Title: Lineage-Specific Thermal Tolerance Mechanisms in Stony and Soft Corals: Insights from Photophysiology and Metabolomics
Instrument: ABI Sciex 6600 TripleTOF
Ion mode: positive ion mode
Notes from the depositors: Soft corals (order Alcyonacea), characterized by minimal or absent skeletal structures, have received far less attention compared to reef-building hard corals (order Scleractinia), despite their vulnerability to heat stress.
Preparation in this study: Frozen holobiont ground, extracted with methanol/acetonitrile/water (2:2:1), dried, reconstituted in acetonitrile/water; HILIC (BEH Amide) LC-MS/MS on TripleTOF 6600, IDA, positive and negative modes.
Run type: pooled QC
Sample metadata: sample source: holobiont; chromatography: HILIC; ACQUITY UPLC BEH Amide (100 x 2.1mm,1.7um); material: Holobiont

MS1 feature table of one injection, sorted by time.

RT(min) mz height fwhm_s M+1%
3.86 369.200 1.8e6 3 -
3.86 366.195 1.4e6 3 -
3.86 127.063 1.4e6 5 -
3.86 265.155 1.3e6 3 -
3.86 343.245 1.1e6 3 -
3.86 274.114 9.7e5 3 -
3.87 368.265 9.9e6 5 20
3.87 212.068 4.3e6 4 -
3.87 252.232 3.6e6 8 22
3.87 154.053 3.1e6 4 -
3.87 232.165 1.6e6 4 -
3.87 297.129 1.3e6 3 -
3.87 98.097 1.2e6 3 -
3.88 83.060 7.0e6 3 -
3.88 337.321 2.8e6 9 29
3.88 440.207 1.4e6 3 -
3.88 154.097 1.0e6 6 -
3.89 100.112 4.5e6 12 -
3.89 259.093 1.1e6 9 -
3.91 128.082 1.1e6 13 -
3.92 295.122 1.9e6 3 -
3.92 172.097 1.6e6 4 -
3.92 444.259 1.2e6 5 28
3.93 83.060 7.3e6 7 6
3.93 226.144 5.0e6 8 15
3.94 512.335 1.8e6 6 28
3.95 158.118 1.1e7 4 7
3.95 98.975 8.2e6 10 -
3.95 400.171 1.8e6 3 -
3.95 297.185 1.7e6 6 -
3.95 651.251 1.6e6 3 -
3.95 162.055 1.4e6 11 -
3.95 227.066 1.1e6 7 -
3.97 194.081 9.7e5 8 -
3.98 190.051 7.5e6 3 -
3.98 206.025 3.7e6 3 -
3.98 226.122 1.1e6 3 -
3.99 236.035 1.4e7 4 7
3.99 256.133 8.9e6 3 -
3.99 387.123 8.6e6 3 14
3.99 584.196 8.1e6 3 -
3.99 290.171 7.8e6 4 12
3.99 365.141 5.9e6 3 -
3.99 433.108 4.2e6 3 -
3.99 355.153 3.1e6 3 -
3.99 377.135 2.5e6 3 -
3.99 298.080 2.5e6 5 -
3.99 280.070 1.9e6 5 -
3.99 242.117 1.8e6 4 -
3.99 296.048 1.7e6 5 -
3.99 337.074 1.4e6 4 -
3.99 229.129 1.2e6 6 -
3.99 328.212 1.1e6 3 -
4.00 414.202 1.0e7 3 -
4.00 321.097 2.7e6 5 19
4.00 314.058 9.6e5 3 -
4.02 412.353 4.7e6 4 26
4.02 351.301 4.6e6 4 26
4.02 180.063 4.0e6 5 -
4.02 374.203 3.5e6 3 -
4.02 150.077 3.4e6 5 -
4.02 218.127 2.7e6 3 -
4.02 200.103 1.1e6 3 -
4.02 196.037 1.1e6 4 -
4.02 216.134 1.1e6 5 -
4.02 157.097 1.0e6 3 -
4.03 144.066 1.3e7 15 8
4.03 83.060 8.3e6 5 -
4.03 126.077 6.0e6 4 -
4.03 98.071 5.8e6 13 -
4.03 122.071 5.6e6 26 -
4.03 367.212 5.5e6 5 -
4.03 176.092 5.0e6 10 -
4.03 239.114 3.3e6 3 -
4.03 402.249 1.7e6 5 -
4.04 112.087 3.9e6 3 -
4.04 114.103 3.5e6 2 -
4.04 325.187 1.1e6 3 -
4.05 303.166 3.0e6 4 -
4.06 327.214 1.2e7 3 13
4.06 313.198 3.0e6 3 -
4.06 380.363 2.2e6 13 25
4.06 192.102 1.6e6 5 -
4.06 130.086 1.4e6 5 -
4.06 153.114 1.2e6 5 -
4.06 187.108 1.1e6 3 -
4.07 171.137 1.3e7 4 9
4.07 114.103 1.2e7 3 5
4.07 112.087 8.3e6 3 6
4.07 70.065 6.2e6 4 8
4.07 111.092 5.3e6 5 -
4.07 100.076 4.1e6 7 -
4.07 144.127 3.9e6 3 -
4.07 126.103 3.9e6 4 -
4.07 343.245 3.2e6 3 -
4.07 72.081 1.8e6 7 -
4.07 324.239 1.1e6 6 -
4.08 279.134 1.5e6 4 -
4.08 168.124 1.3e6 8 -
4.10 114.091 1.7e6 14 -
4.10 112.076 1.3e6 11 -
4.11 112.051 2.3e6 19 -
4.13 216.098 2.0e6 10 -
4.13 175.050 1.4e6 17 -
4.14 181.097 6.2e6 4 -
4.14 227.139 9.7e5 19 -
4.15 93.037 1.3e7 5 5
4.16 214.191 2.8e6 3 -
4.16 437.323 2.2e6 4 28
4.17 255.218 1.2e6 5 -
4.18 176.103 6.6e6 3 -
4.18 98.097 5.9e6 4 -
4.18 196.094 2.6e6 4 -
4.18 175.110 1.1e6 3 -
4.19 83.060 7.7e6 15 -
4.19 98.071 5.7e6 25 -
4.19 225.207 2.0e6 13 -
4.19 239.114 1.1e6 4 -
4.19 85.051 1.1e6 107 -
4.20 215.103 4.6e6 7 10
4.20 429.187 3.3e6 3 -
4.20 112.062 2.7e6 15 -
4.21 259.202 7.4e6 4 15
4.23 176.128 2.0e6 3 -
4.23 87.055 1.8e6 33 -
4.23 256.965 1.8e6 19 -
4.23 244.154 1.0e6 4 -
4.24 226.144 2.2e6 5 -
4.25 234.149 7.9e6 4 18
4.25 126.022 4.6e6 26 -
4.26 259.129 1.5e7 4 11
4.26 98.975 1.1e7 23 -
4.26 104.107 1.0e7 9 6
4.26 282.014 8.0e6 17 18
4.26 126.077 7.1e6 17 -
4.26 284.046 4.8e6 22 29
4.26 307.062 4.2e6 22 28
4.26 266.036 3.0e6 21 28
4.26 323.040 2.4e6 17 20
4.26 242.036 2.2e6 17 28
4.26 240.987 1.3e6 19 -
4.26 156.102 1.3e6 5 -
4.26 203.103 1.2e6 12 -
4.26 398.976 1.2e6 17 -
4.27 202.046 1.1e6 11 -
4.28 233.152 1.1e6 4 -
4.29 167.085 1.1e7 3 11
4.29 98.096 9.2e6 2 7
4.29 85.029 6.0e6 4 -
4.29 173.081 3.5e6 4 -
4.29 161.094 1.9e6 3 -
4.30 396.358 2.9e6 5 23
4.30 82.065 2.8e6 5 -
4.30 198.053 1.4e6 4 -
4.31 254.161 1.1e7 3 14
4.31 182.079 5.6e6 4 -
4.31 319.186 4.1e6 3 -
4.31 114.103 2.8e6 3 -
4.31 204.078 2.3e6 4 -
4.31 393.297 1.3e6 3 -
4.31 83.073 1.1e6 3 -
4.31 173.128 9.9e5 25 -
4.31 274.103 9.8e5 4 -
4.32 155.082 1.3e7 4 8
4.34 74.096 7.1e6 3 -
4.34 278.106 1.2e6 5 -
4.34 170.129 9.7e5 5 -
4.35 665.267 1.4e7 3 34
4.35 540.219 1.2e7 3 29
4.35 415.171 9.8e6 3 20
4.35 383.145 9.1e6 3 17
4.35 679.282 8.6e6 3 37
4.35 397.160 7.2e6 3 15
4.35 384.176 5.9e6 3 16
4.35 429.187 4.9e6 3 -
4.35 549.219 4.2e6 3 25
4.35 433.182 4.0e6 4 22
4.35 400.171 3.9e6 3 17
4.35 168.069 2.7e6 5 -
4.35 297.185 2.6e6 3 -
4.35 790.314 2.4e6 5 40
4.35 423.137 2.4e6 5 -
4.35 522.208 2.3e6 4 -
4.35 447.197 2.2e6 4 -
4.35 437.153 1.9e6 5 -
4.35 414.187 1.9e6 3 -
4.35 651.250 1.8e6 5 -
4.35 337.103 1.8e6 3 -
4.35 555.238 1.6e6 4 -
4.35 535.204 1.6e6 3 -
4.35 640.235 1.6e6 3 -
4.35 804.329 1.6e6 7 -
4.35 797.309 1.4e6 3 -
4.35 410.232 1.4e6 5 -
4.35 687.248 1.4e6 4 -
4.35 672.262 1.4e6 5 -
4.35 562.201 1.4e6 6 -
4.35 432.198 1.3e6 5 -
4.35 351.119 1.3e6 9 -
4.35 526.203 1.3e6 5 -
